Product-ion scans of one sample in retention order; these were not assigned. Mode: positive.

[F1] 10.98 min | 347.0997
- (227.0554, 100)
- (212.0319, 22)
- (228.0576, 13)
- (245.1116, 10)
- (137.0584, 9)
- (235.0987, 7)
- (230.0906, 7)
- (177.0885, 6)
- (197.0393, 6)
- (332.8068, 5)
- (177.0499, 5)
- (243.1071, 5)
- (211.0276, 5)
- (139.0775, 5)
- (241.1574, 4)
- (137.0191, 4)
- (229.1136, 4)
- (261.1113, 4)
- (244.1476, 4)
- (225.1206, 4)
- (264.1010, 4)
- (165.0974, 4)
- (69.0688, 3)
- (241.1144, 3)

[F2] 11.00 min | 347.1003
- (227.0556, 100)
- (228.0554, 14)
- (212.0305, 13)
- (245.1178, 7)
- (213.0372, 5)
- (255.1670, 5)
- (226.1317, 4)
- (197.0090, 4)
- (229.1185, 4)
- (212.0934, 3)
- (313.2078, 3)
- (194.0165, 3)
- (232.0779, 3)
- (109.1042, 3)
- (183.0851, 3)
- (229.0591, 3)
- (167.0916, 3)
- (197.0455, 3)
- (243.0984, 3)
- (151.0040, 2)
- (223.1078, 2)
- (107.0854, 2)
- (235.1020, 2)
- (93.0684, 2)
- (261.1087, 2)
- (237.1119, 2)

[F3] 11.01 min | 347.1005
- (227.0557, 100)
- (212.0330, 19)
- (228.0561, 15)
- (197.0093, 6)
- (213.0279, 5)
- (329.1702, 5)
- (245.1196, 4)
- (227.1553, 4)
- (345.2085, 4)
- (262.1147, 3)
- (197.0497, 3)
- (264.0978, 3)
- (83.0521, 3)
- (175.0785, 3)
- (207.1279, 3)
- (246.0911, 3)
- (265.1391, 3)
- (200.1207, 3)
- (229.0697, 3)
- (225.1134, 3)
- (233.0718, 2)
- (299.1671, 2)
- (147.0785, 2)
- (177.0565, 2)
- (217.0828, 2)
- (245.0766, 2)
- (261.1258, 2)
- (187.0900, 2)

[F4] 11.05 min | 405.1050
- (213.0408, 100)
- (269.0648, 16)
- (167.0338, 11)
- (303.0896, 10)
- (349.0930, 10)
- (214.0420, 10)
- (275.0970, 6)
- (271.0672, 6)
- (270.0715, 4)
- (335.0635, 4)
- (163.0454, 3)
- (350.0927, 3)
- (153.0259, 3)
- (193.0421, 3)
- (198.0197, 3)
- (215.0444, 3)
- (303.1438, 3)
- (331.0931, 2)
- (199.0233, 2)
- (185.0513, 2)
- (269.2168, 2)
- (304.0845, 2)
- (105.0666, 2)

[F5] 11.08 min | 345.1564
- (287.1262, 100)
- (259.1306, 18)
- (288.1299, 13)
- (227.0544, 11)
- (243.1014, 10)
- (71.0460, 8)
- (217.0868, 6)
- (259.1866, 6)
- (226.1320, 5)
- (223.1016, 5)
- (327.1619, 5)
- (261.1194, 5)
- (183.0314, 5)
- (187.1012, 4)
- (243.2910, 4)
- (175.0747, 4)
- (169.0168, 4)
- (231.1241, 4)
- (105.0490, 4)
- (179.1426, 4)
- (285.1402, 4)
- (197.0956, 4)
- (212.0254, 4)
- (241.1274, 4)
- (83.0462, 4)
- (271.1729, 4)
- (283.1996, 4)
- (312.0739, 4)

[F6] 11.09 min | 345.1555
- (287.1282, 100)
- (259.1330, 21)
- (288.1349, 17)
- (245.1167, 7)
- (227.0579, 6)
- (243.1251, 6)
- (179.1007, 5)
- (211.0276, 5)
- (301.1938, 4)
- (177.0610, 4)
- (217.0934, 4)
- (264.1011, 4)
- (197.0373, 4)
- (261.1323, 4)
- (219.1236, 4)
- (243.1987, 4)
- (231.1007, 3)
- (265.1053, 3)
- (219.0563, 3)
- (229.1324, 3)
- (245.1524, 3)
- (327.1498, 3)
- (121.1008, 3)
- (199.0789, 3)
- (329.1753, 3)
- (81.0676, 3)
- (237.0905, 3)
- (241.1388, 3)

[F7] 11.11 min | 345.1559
- (287.1275, 100)
- (288.1278, 22)
- (259.1338, 15)
- (260.1333, 6)
- (243.1039, 5)
- (217.0797, 5)
- (245.1295, 4)
- (127.0390, 4)
- (197.0521, 3)
- (241.1234, 3)
- (327.1686, 3)
- (69.0321, 3)
- (109.0994, 3)
- (227.0558, 3)
- (289.1394, 3)
- (286.8986, 3)
- (263.1174, 3)
- (211.0770, 3)
- (231.1147, 3)
- (267.1643, 3)
- (268.0909, 3)
- (330.0749, 3)
- (211.0254, 3)
- (137.0688, 3)
- (311.1657, 3)
- (271.1010, 2)

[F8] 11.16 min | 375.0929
- (319.0793, 100)
- (183.0297, 93)
- (163.0394, 23)
- (227.0565, 22)
- (239.0538, 15)
- (320.0814, 12)
- (184.0424, 7)
- (253.0776, 6)
- (125.0889, 5)
- (321.0760, 5)
- (107.0873, 5)
- (301.0704, 4)
- (209.0396, 4)
- (145.0278, 3)
- (205.0448, 3)

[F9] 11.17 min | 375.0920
- (183.0298, 100)
- (319.0816, 95)
- (227.0540, 35)
- (163.0396, 31)
- (239.0538, 21)
- (320.0820, 19)
- (184.0335, 8)
- (301.0619, 4)
- (253.0810, 4)
- (212.0327, 4)
- (252.0255, 3)
- (269.0368, 3)
- (240.0534, 2)

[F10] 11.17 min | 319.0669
- (183.0287, 100)
- (243.1395, 41)
- (201.0895, 26)
- (83.0490, 25)
- (244.1425, 23)
- (228.1125, 17)
- (127.0376, 16)
- (229.1177, 15)
- (157.0624, 14)
- (189.0912, 11)
- (69.0701, 11)
- (230.1306, 11)
- (171.0991, 11)
- (163.0376, 10)
- (214.0953, 8)
- (137.0593, 8)
- (177.0923, 8)
- (300.2096, 8)
- (99.0453, 7)
- (184.0315, 7)
- (68.9901, 7)
- (202.0941, 7)
- (143.0841, 7)
- (219.0424, 7)
- (95.0476, 7)
- (97.1017, 7)
- (220.0417, 7)
- (283.2680, 7)

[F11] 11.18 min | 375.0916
- (183.0283, 100)
- (227.0557, 98)
- (319.0813, 97)
- (163.0407, 28)
- (320.0851, 25)
- (239.0530, 21)
- (184.0318, 13)
- (228.0544, 9)
- (164.0428, 7)
- (301.0757, 5)
- (212.0340, 5)
- (253.0693, 4)
- (123.0401, 3)
- (177.0477, 3)
- (271.0809, 2)
- (99.0665, 2)
- (321.0780, 2)
- (206.0558, 2)
- (209.0550, 2)
- (315.1580, 2)
- (287.1599, 2)
- (321.1239, 2)

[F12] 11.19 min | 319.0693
- (183.0298, 100)
- (83.0491, 20)
- (243.1357, 20)
- (127.0391, 19)
- (201.0859, 11)
- (187.0816, 10)
- (215.1001, 8)
- (157.0634, 8)
- (219.0379, 7)
- (189.0903, 7)
- (184.0349, 5)
- (283.0701, 5)
- (228.1113, 5)
- (230.1369, 5)
- (99.0434, 5)
- (215.1342, 4)
- (221.0379, 4)
- (163.0373, 4)
- (183.1051, 4)
- (203.0589, 4)
- (197.1296, 4)
- (257.1532, 4)
- (202.1057, 4)
- (95.0835, 4)
- (299.2634, 4)
- (128.0662, 4)
- (162.9396, 4)
- (246.0823, 4)

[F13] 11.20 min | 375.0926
- (227.0553, 100)
- (183.0290, 63)
- (319.0809, 60)
- (163.0407, 14)
- (239.0568, 14)
- (212.0290, 13)
- (320.0899, 7)
- (228.0552, 7)
- (184.0359, 5)
- (197.0087, 3)
- (230.0367, 2)
- (227.1863, 2)
- (301.0740, 2)

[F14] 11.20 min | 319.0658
- (183.0303, 100)
- (243.1379, 16)
- (184.0314, 16)
- (83.0505, 16)
- (221.0393, 7)
- (228.1189, 7)
- (215.1009, 7)
- (127.0393, 6)
- (163.0371, 6)
- (219.0399, 6)
- (84.0522, 6)
- (217.1161, 6)
- (177.0877, 6)
- (201.0346, 6)
- (301.0715, 5)
- (99.0435, 5)
- (201.0988, 5)
- (153.1772, 4)
- (157.0698, 4)
- (145.0742, 4)
- (68.9963, 4)
- (95.0508, 4)
- (168.0008, 4)
- (81.0656, 4)
- (166.0393, 4)
- (215.1462, 4)
- (109.1135, 3)
- (202.1014, 3)

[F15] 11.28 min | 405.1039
- (213.0405, 100)
- (167.0321, 33)
- (303.0876, 30)
- (349.0937, 27)
- (271.0507, 19)
- (304.0806, 16)
- (227.0495, 15)
- (269.0683, 13)
- (275.0944, 11)
- (214.0453, 10)
- (193.0593, 10)
- (272.0625, 10)
- (331.0891, 10)
- (163.0409, 8)
- (197.0434, 8)
- (227.0983, 8)
- (271.0985, 8)
- (350.0996, 8)
- (276.0963, 6)
- (272.1115, 6)
- (199.0253, 6)
- (225.0855, 5)

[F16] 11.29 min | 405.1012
- (213.0404, 100)
- (167.0325, 43)
- (303.0872, 39)
- (275.0923, 38)
- (349.0876, 29)
- (214.0447, 22)
- (193.0461, 13)
- (269.0688, 11)
- (350.0990, 10)
- (272.1041, 10)
- (227.0543, 8)
- (331.0794, 7)
- (272.0695, 6)
- (163.0365, 6)
- (271.0629, 6)
- (270.0760, 6)
- (157.0199, 5)
- (243.0629, 5)
- (204.0983, 5)
- (346.1039, 5)

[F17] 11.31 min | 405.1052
- (213.0418, 100)
- (167.0327, 50)
- (303.0885, 47)
- (349.0920, 37)
- (275.0921, 23)
- (271.0590, 16)
- (269.0611, 15)
- (193.0503, 14)
- (227.0507, 12)
- (227.0834, 11)
- (214.0436, 9)
- (272.0736, 8)
- (288.0668, 8)
- (350.0934, 8)
- (276.1037, 7)
- (163.0354, 6)
- (277.2331, 6)
- (198.0249, 6)
- (299.0332, 5)
- (304.0851, 5)
- (390.3266, 5)
- (390.2541, 5)

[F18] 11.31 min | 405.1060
- (213.0402, 100)
- (349.0933, 46)
- (167.0321, 35)
- (303.0856, 34)
- (227.0569, 21)
- (275.0887, 19)
- (193.0548, 14)
- (272.0628, 13)
- (214.0684, 11)
- (350.0865, 10)
- (271.0596, 9)
- (269.0660, 9)
- (163.0339, 6)
- (300.0679, 6)
- (276.0854, 5)
- (379.0218, 5)
- (270.1116, 5)
- (83.0878, 4)
- (270.0648, 4)

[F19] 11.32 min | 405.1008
- (213.0375, 100)
- (349.0931, 29)
- (167.0367, 28)
- (227.0522, 19)
- (271.0620, 16)
- (303.0912, 14)
- (269.0642, 11)
- (193.0446, 11)
- (275.1036, 10)
- (350.1037, 9)
- (198.0256, 7)
- (214.0423, 6)
- (304.0886, 6)
- (272.0671, 6)
- (331.0798, 6)
- (185.0380, 5)
- (229.0784, 5)
- (302.8509, 4)
- (311.2036, 4)
- (276.2214, 4)
- (229.1113, 4)
- (254.0980, 4)
- (163.0327, 4)
- (83.0122, 4)

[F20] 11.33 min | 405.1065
- (213.0386, 100)
- (167.0349, 40)
- (303.0818, 38)
- (349.0903, 31)
- (275.0863, 18)
- (269.0628, 13)
- (193.0493, 12)
- (271.0566, 12)
- (304.0865, 11)
- (349.1506, 10)
- (275.1247, 9)
- (227.0536, 8)
- (350.0944, 7)
- (198.0217, 7)
- (331.0790, 6)
- (185.0373, 6)
- (261.0711, 6)
- (272.1071, 5)
- (163.0419, 5)
- (214.0391, 5)
- (214.0865, 4)
- (194.0666, 4)
- (211.0380, 4)
- (316.0692, 4)
- (229.0409, 4)
- (197.0411, 4)
- (305.0946, 4)
- (95.1059, 4)

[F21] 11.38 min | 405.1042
- (213.0397, 100)
- (167.0331, 34)
- (349.0941, 34)
- (303.0871, 29)
- (275.0930, 19)
- (269.0639, 9)
- (271.0628, 9)
- (193.0503, 9)
- (272.0624, 8)
- (350.1052, 7)
- (214.0432, 6)
- (331.0851, 5)
- (304.0863, 5)
- (276.0989, 4)
- (198.0107, 4)
- (270.0698, 3)
- (168.0362, 3)
- (163.0402, 3)
- (243.0672, 2)
- (185.0409, 2)

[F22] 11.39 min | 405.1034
- (213.0396, 100)
- (167.0341, 33)
- (303.0857, 33)
- (349.0913, 30)
- (275.0909, 21)
- (271.0596, 14)
- (193.0490, 10)
- (269.0632, 9)
- (350.0946, 8)
- (214.0440, 8)
- (272.0634, 8)
- (331.0787, 7)
- (304.0924, 6)
- (163.0403, 4)
- (276.0945, 3)
- (185.0444, 2)
- (197.0471, 2)
- (194.0545, 2)
- (198.0152, 2)

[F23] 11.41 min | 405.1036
- (213.0397, 100)
- (303.0855, 35)
- (349.0912, 34)
- (167.0347, 33)
- (275.0902, 23)
- (271.0609, 14)
- (269.0647, 9)
- (214.0436, 9)
- (193.0502, 8)
- (350.0930, 7)
- (272.0659, 7)
- (331.0833, 6)
- (304.0925, 6)
- (163.0391, 4)
- (276.0942, 4)
- (168.0382, 3)
- (198.0161, 2)
- (197.0458, 2)

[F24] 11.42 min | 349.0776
- (213.0388, 100)
- (163.0386, 38)
- (198.0205, 14)
- (214.0467, 7)
- (164.0428, 7)
- (243.1378, 6)
- (227.1126, 6)
- (201.1177, 6)
- (199.0897, 5)
- (303.1048, 5)
- (157.0969, 5)
- (301.2372, 5)
- (109.1003, 4)
- (243.1909, 4)
- (138.0774, 4)
- (145.0659, 4)
- (209.1862, 4)
- (210.0952, 4)
- (132.0575, 4)
- (229.1035, 4)
- (167.0571, 4)
- (207.1475, 4)

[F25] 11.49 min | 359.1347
- (341.1393, 100)
- (255.0633, 53)
- (342.1409, 31)
- (271.0961, 28)
- (323.1307, 20)
- (231.0663, 15)
- (257.0836, 12)
- (71.0485, 12)
- (243.0629, 10)
- (256.0708, 10)
- (269.0794, 9)
- (253.0838, 8)
- (295.1239, 7)
- (343.1521, 6)
- (313.1431, 6)
- (324.1248, 6)
- (245.0611, 5)
- (93.0678, 5)
- (271.1638, 5)
- (285.0827, 5)
- (243.1888, 4)
- (244.0698, 4)
- (227.0696, 4)
- (283.2564, 4)
- (257.1692, 4)
- (81.0704, 4)
- (285.1394, 4)
- (83.0127, 3)

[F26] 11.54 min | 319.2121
- (177.0907, 100)
- (191.1093, 44)
- (121.0998, 35)
- (245.1526, 33)
- (189.0887, 33)
- (243.1394, 30)
- (137.0626, 28)
- (157.0663, 28)
- (107.0863, 27)
- (301.2149, 25)
- (217.1259, 24)
- (69.0703, 23)
- (244.1446, 22)
- (163.0732, 22)
- (135.1178, 22)
- (161.1362, 21)
- (171.0820, 21)
- (93.0724, 20)
- (192.1136, 20)
- (203.1061, 20)
- (95.0840, 18)
- (201.0899, 18)
- (159.1132, 17)
- (175.0722, 17)
- (105.0674, 16)
- (173.0986, 15)
- (232.1438, 14)
- (81.0722, 14)

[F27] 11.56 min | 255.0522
- (161.1334, 100)
- (153.0289, 52)
- (94.0770, 37)
- (157.1050, 35)

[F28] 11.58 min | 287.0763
- (183.0298, 100)
- (168.0047, 34)
- (131.0484, 18)
- (169.0110, 10)
- (184.0293, 8)
- (270.0538, 5)
- (141.0233, 4)
- (161.1263, 4)
- (105.0665, 4)
- (93.0718, 4)
- (184.0735, 3)
- (95.0930, 3)
- (181.0491, 3)
- (272.0869, 3)
- (285.2056, 3)

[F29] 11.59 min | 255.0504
- (153.0196, 100)
- (161.1295, 96)
- (159.1145, 57)
- (145.1019, 38)
- (67.0567, 37)
- (131.0869, 36)
- (205.0858, 36)
- (103.0561, 33)
- (119.0853, 33)
- (145.1309, 31)
- (201.1587, 31)

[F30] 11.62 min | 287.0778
- (183.0293, 100)
- (168.0056, 32)
- (131.0506, 10)
- (184.0332, 10)
- (169.0095, 4)
- (103.0542, 3)
- (140.0121, 2)

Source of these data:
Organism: Eremophila linearis
MS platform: micrOTOF-Q II
This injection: material: leaf extract; setting: eremean; phylogenetic clade: h
Data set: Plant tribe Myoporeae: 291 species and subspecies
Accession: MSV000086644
